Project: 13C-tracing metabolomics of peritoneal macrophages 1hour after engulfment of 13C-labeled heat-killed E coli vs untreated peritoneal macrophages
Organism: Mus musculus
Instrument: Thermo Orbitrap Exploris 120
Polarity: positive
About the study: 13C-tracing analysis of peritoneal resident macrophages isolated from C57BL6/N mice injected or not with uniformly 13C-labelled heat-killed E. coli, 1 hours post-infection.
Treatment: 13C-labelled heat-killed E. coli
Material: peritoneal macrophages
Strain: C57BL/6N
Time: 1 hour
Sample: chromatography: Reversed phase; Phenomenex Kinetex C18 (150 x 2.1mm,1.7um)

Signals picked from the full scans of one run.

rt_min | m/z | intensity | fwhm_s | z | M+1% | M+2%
3.74 | 92.005 | 2.4e5 | 2 | - | - | -
3.74 | 145.954 | 9.9e5 | 3 | - | - | -
3.74 | 181.014 | 9.2e5 | 3 | - | - | -
3.74 | 91.006 | 8.4e5 | 3 | - | - | -
3.74 | 332.911 | 8.3e5 | 2 | - | - | -
3.74 | 101.012 | 8.0e5 | 2 | - | - | -
3.74 | 101.010 | 7.9e5 | 4 | - | - | -
3.74 | 735.574 | 6.6e5 | 4 | - | - | -
3.74 | 331.914 | 6.0e5 | 2 | - | - | -
3.74 | 407.258 | 5.9e5 | 2 | - | - | -
3.74 | 806.571 | 5.8e5 | 4 | - | - | -
3.74 | 763.606 | 5.7e5 | 2 | 1 | 53 | -
3.74 | 392.732 | 4.9e5 | 5 | - | - | -
3.74 | 290.887 | 4.9e5 | 2 | - | - | -
3.74 | 144.957 | 4.2e5 | 2 | - | - | -
3.74 | 407.825 | 3.8e5 | 2 | - | - | -
3.74 | 74.531 | 3.7e5 | 2 | - | - | -
3.74 | 98.961 | 3.4e5 | 2 | - | - | -
3.74 | 423.770 | 3.2e5 | 2 | - | - | -
3.74 | 133.975 | 3.1e5 | 2 | - | - | -
3.74 | 504.346 | 2.7e5 | 2 | - | - | -
3.74 | 291.890 | 2.6e5 | 1 | - | - | -
3.74 | 769.592 | 2.5e5 | 7 | - | - | -
3.74 | 327.918 | 1.3e6 | 2 | - | - | -
3.74 | 788.618 | 1.0e6 | 4 | 1 | 50 | -
3.74 | 246.162 | 1.0e6 | 1 | - | - | -
3.74 | 154.486 | 9.8e5 | 1 | - | - | -
3.74 | 130.035 | 9.3e5 | 2 | - | - | -
3.74 | 163.491 | 9.3e5 | 2 | - | - | -
3.74 | 133.033 | 8.8e5 | 3 | - | - | -
3.74 | 307.900 | 8.5e5 | 2 | - | - | -
3.74 | 312.943 | 8.3e5 | 2 | - | - | -
3.74 | 131.035 | 8.1e5 | 2 | - | - | -
3.74 | 480.721 | 6.8e5 | 5 | 2 | 75 | -
3.74 | 418.250 | 6.1e5 | 2 | - | - | -
3.74 | 121.023 | 5.8e5 | 2 | - | - | -
3.74 | 211.011 | 5.8e5 | 3 | - | - | -
3.74 | 174.999 | 5.7e5 | 3 | - | - | -
3.74 | 203.022 | 5.6e5 | 6 | - | - | -
3.74 | 118.029 | 5.4e5 | 2 | - | - | -
3.74 | 69.994 | 5.4e5 | 4 | - | - | -
3.74 | 120.526 | 5.4e5 | 2 | - | - | -
3.74 | 412.777 | 4.8e5 | 4 | - | - | -
3.74 | 204.020 | 4.4e5 | 2 | - | - | -
3.74 | 102.509 | 4.4e5 | 3 | - | - | -
3.74 | 730.539 | 3.8e5 | 3 | - | - | -
3.74 | 309.895 | 3.5e5 | 1 | - | - | -
3.74 | 133.031 | 3.0e5 | 3 | - | - | -
3.74 | 93.503 | 3.0e5 | 1 | - | - | -
3.74 | 420.266 | 2.8e5 | 2 | - | - | -
3.74 | 433.266 | 2.7e5 | 3 | - | - | -
3.74 | 334.912 | 2.4e5 | 2 | - | - | -
3.74 | 145.981 | 2.3e5 | 2 | - | - | -
3.75 | 112.517 | 1.1e6 | 2 | - | - | -
3.75 | 110.542 | 1.1e6 | 2 | - | - | -
3.75 | 117.960 | 1.1e6 | 7 | - | - | -
3.75 | 706.539 | 1.0e6 | 5 | 1 | 52 | -
3.75 | 410.762 | 9.6e5 | 2 | 2 | 48 | -
3.75 | 123.049 | 9.5e5 | 2 | - | - | -
3.75 | 91.009 | 9.5e5 | 2 | - | - | -
3.75 | 291.885 | 9.0e5 | 2 | - | - | -
3.75 | 746.606 | 9.0e5 | 4 | 1 | 53 | -
3.75 | 91.028 | 8.6e5 | 2 | - | - | -
3.75 | 158.972 | 8.5e5 | 2 | - | - | -
3.75 | 206.020 | 8.0e5 | 6 | - | - | -
3.75 | 208.021 | 7.9e5 | 2 | - | - | -
3.75 | 402.735 | 7.7e5 | 5 | - | - | -
3.75 | 140.991 | 5.6e5 | 3 | - | - | -
3.75 | 70.013 | 5.6e5 | 3 | - | - | -
3.75 | 385.754 | 5.1e5 | 2 | - | - | -
3.75 | 371.264 | 5.0e5 | 2 | 2 | 42 | -
3.75 | 304.903 | 4.9e5 | 2 | - | - | -
3.75 | 190.978 | 4.9e5 | 4 | - | - | -
3.75 | 289.927 | 4.9e5 | 2 | - | - | -
3.75 | 79.018 | 4.3e5 | 2 | - | - | -
3.75 | 772.622 | 4.2e5 | 2 | - | - | -
3.75 | 430.748 | 4.0e5 | 4 | - | - | -
3.75 | 183.010 | 4.0e5 | 2 | - | - | -
3.75 | 139.018 | 3.8e5 | 2 | - | - | -
3.75 | 718.575 | 3.7e5 | 2 | - | - | -
3.75 | 77.500 | 3.6e5 | 1 | - | - | -
3.75 | 119.536 | 3.5e5 | 8 | - | - | -
3.75 | 79.997 | 3.5e5 | 2 | - | - | -
3.75 | 492.715 | 3.3e5 | 3 | - | - | -
3.75 | 704.523 | 3.2e5 | 2 | - | - | -
3.75 | 774.601 | 2.0e5 | 2 | - | - | -
3.75 | 734.571 | 1.1e6 | 5 | - | - | -
3.75 | 104.030 | 8.5e5 | 2 | - | - | -
3.75 | 407.249 | 6.5e5 | 4 | - | - | -
3.75 | 184.485 | 6.2e5 | 3 | - | - | -
3.75 | 432.257 | 5.1e5 | 4 | - | - | -
3.75 | 132.032 | 5.0e5 | 4 | - | - | -
3.75 | 111.541 | 4.5e5 | 2 | - | - | -
3.75 | 494.231 | 4.5e5 | 2 | - | - | -
3.75 | 401.762 | 4.5e5 | 4 | 2 | 74 | -
3.75 | 133.032 | 4.5e5 | 3 | - | - | -
3.75 | 421.227 | 4.4e5 | 2 | - | - | -
3.75 | 391.779 | 4.4e5 | 3 | - | - | -
3.75 | 478.329 | 4.3e5 | 4 | - | - | -
3.75 | 794.607 | 4.1e5 | 2 | - | - | -
3.75 | 261.465 | 3.9e5 | 2 | - | - | -
3.75 | 424.767 | 3.8e5 | 2 | - | - | -
3.75 | 446.743 | 3.1e5 | 2 | - | - | -
3.75 | 720.591 | 3.1e5 | 2 | - | - | -
3.75 | 394.743 | 3.0e5 | 4 | - | - | -
3.75 | 399.740 | 2.4e5 | 3 | - | - | -
3.75 | 344.289 | 2.2e5 | 3 | - | - | -
3.76 | 175.492 | 7.5e5 | 5 | - | - | -
3.76 | 428.269 | 5.7e5 | 5 | - | - | -
3.76 | 399.265 | 5.6e5 | 4 | - | - | -
3.76 | 287.633 | 4.4e5 | 2 | - | - | -
3.76 | 352.291 | 4.0e5 | 7 | - | - | -
3.76 | 119.516 | 3.6e5 | 6 | - | - | -
3.76 | 198.085 | 3.3e5 | 2 | - | - | -
3.76 | 406.758 | 3.1e5 | 3 | - | - | -
3.76 | 102.533 | 5.3e5 | 2 | - | - | -
3.76 | 131.023 | 4.8e5 | 6 | - | - | -
3.76 | 131.055 | 3.3e5 | 2 | - | - | -
3.77 | 131.022 | 5.7e5 | 3 | - | - | -
3.77 | 491.714 | 5.1e5 | 5 | - | - | -
3.77 | 466.705 | 3.7e5 | 6 | - | - | -
3.77 | 431.249 | 3.5e5 | 3 | - | - | -
3.77 | 191.001 | 2.7e5 | 1 | - | - | -
3.77 | 406.748 | 1.0e6 | 5 | - | - | -
3.77 | 119.029 | 6.8e5 | 2 | - | - | -
3.77 | 449.726 | 4.9e5 | 7 | - | - | -
3.77 | 422.273 | 4.4e5 | 5 | - | - | -
3.77 | 128.951 | 3.7e5 | 6 | - | - | -
3.77 | 432.764 | 3.5e5 | 6 | - | - | -
3.77 | 421.735 | 3.5e5 | 5 | - | - | -
3.77 | 786.891 | 3.4e5 | 3 | - | - | -
3.77 | 77.001 | 3.4e5 | 10 | - | - | -
3.77 | 434.305 | 3.4e5 | 7 | - | - | -
3.78 | 401.245 | 8.5e5 | 3 | 2 | 47 | -
3.78 | 97.969 | 7.5e5 | 6 | - | - | -
3.78 | 429.213 | 5.2e5 | 3 | - | - | -
3.78 | 378.243 | 4.1e5 | 4 | - | - | -
3.78 | 705.582 | 3.8e5 | 5 | - | - | -
3.78 | 173.001 | 3.2e5 | 2 | - | - | -
3.78 | 434.807 | 3.1e5 | 4 | - | - | -
3.78 | 479.713 | 2.9e5 | 2 | - | - | -
3.78 | 129.536 | 8.5e5 | 6 | - | - | -
3.78 | 379.250 | 4.7e5 | 5 | - | - | -
3.78 | 417.750 | 4.1e5 | 4 | - | - | -
3.78 | 389.727 | 3.5e5 | 5 | - | - | -
3.78 | 184.990 | 3.5e5 | 6 | - | - | -
3.78 | 164.993 | 2.6e5 | 2 | - | - | -
3.78 | 183.982 | 8.0e5 | 6 | - | - | -
3.78 | 400.748 | 6.6e5 | 5 | - | - | -
3.78 | 471.246 | 5.6e5 | 5 | 2 | 74 | -
3.78 | 96.011 | 2.8e5 | 3 | - | - | -
3.79 | 137.988 | 1.0e6 | 9 | - | - | -
3.79 | 415.261 | 8.7e5 | 5 | - | - | -
3.79 | 431.756 | 7.2e5 | 6 | - | - | -
3.79 | 443.256 | 6.1e5 | 4 | 2 | 87 | -
3.79 | 168.999 | 5.9e5 | 8 | - | - | -
3.79 | 408.727 | 3.7e5 | 2 | - | - | -
3.79 | 386.732 | 3.5e5 | 4 | - | - | -
3.79 | 433.735 | 3.1e5 | 3 | - | - | -
3.79 | 206.018 | 2.7e5 | 5 | - | - | -
3.79 | 114.967 | 1.2e6 | 7 | - | - | -
3.79 | 157.974 | 9.9e5 | 6 | - | - | -
3.79 | 422.743 | 7.5e5 | 5 | - | - | -
3.79 | 303.904 | 6.1e5 | 6 | - | - | -
3.79 | 89.011 | 5.9e5 | 3 | - | - | -
3.79 | 433.297 | 4.6e5 | 3 | - | - | -
3.79 | 100.932 | 3.9e5 | 6 | - | - | -
3.79 | 234.459 | 3.8e5 | 5 | - | - | -
3.79 | 505.749 | 3.4e5 | 2 | - | - | -
3.79 | 89.003 | 3.2e5 | 2 | - | - | -
3.79 | 414.254 | 3.1e5 | 5 | - | - | -
3.79 | 498.205 | 2.5e5 | 3 | - | - | -
3.79 | 357.823 | 2.5e5 | 3 | - | - | -
3.80 | 359.819 | 9.9e5 | 4 | - | - | -
3.80 | 142.959 | 9.8e5 | 6 | - | - | -
3.80 | 117.530 | 7.4e5 | 5 | - | - | -
3.80 | 98.016 | 7.4e5 | 3 | - | - | -
3.80 | 392.756 | 4.4e5 | 3 | - | - | -
3.80 | 464.723 | 3.6e5 | 4 | - | - | -
3.80 | 405.824 | 3.4e5 | 5 | - | - | -
3.80 | 364.798 | 3.2e5 | 3 | - | - | -
3.80 | 157.989 | 2.8e5 | 3 | - | - | -
3.80 | 246.862 | 9.7e5 | 4 | - | - | -
3.80 | 107.020 | 8.4e5 | 8 | - | - | -
3.80 | 139.041 | 7.0e5 | 8 | - | - | -
3.80 | 169.977 | 6.8e5 | 6 | - | - | -
3.80 | 300.921 | 4.4e5 | 6 | - | - | -
3.80 | 247.468 | 3.9e5 | 6 | - | - | -
3.80 | 160.970 | 3.9e5 | 7 | - | - | -
3.80 | 264.873 | 3.7e5 | 4 | - | - | -
3.80 | 115.979 | 3.6e5 | 4 | - | - | -
3.80 | 345.931 | 2.7e5 | 4 | - | - | -
3.80 | 445.735 | 2.2e5 | 4 | - | - | -
3.80 | 137.000 | 2.2e5 | 4 | - | - | -
3.81 | 450.228 | 4.0e5 | 3 | - | - | -
3.81 | 122.964 | 4.0e5 | 7 | - | - | -
3.81 | 481.222 | 3.3e5 | 2 | - | - | -
3.81 | 166.004 | 2.3e5 | 3 | - | - | -
3.81 | 200.000 | 1.1e6 | 9 | - | - | -
3.81 | 172.006 | 9.9e5 | 6 | - | - | -
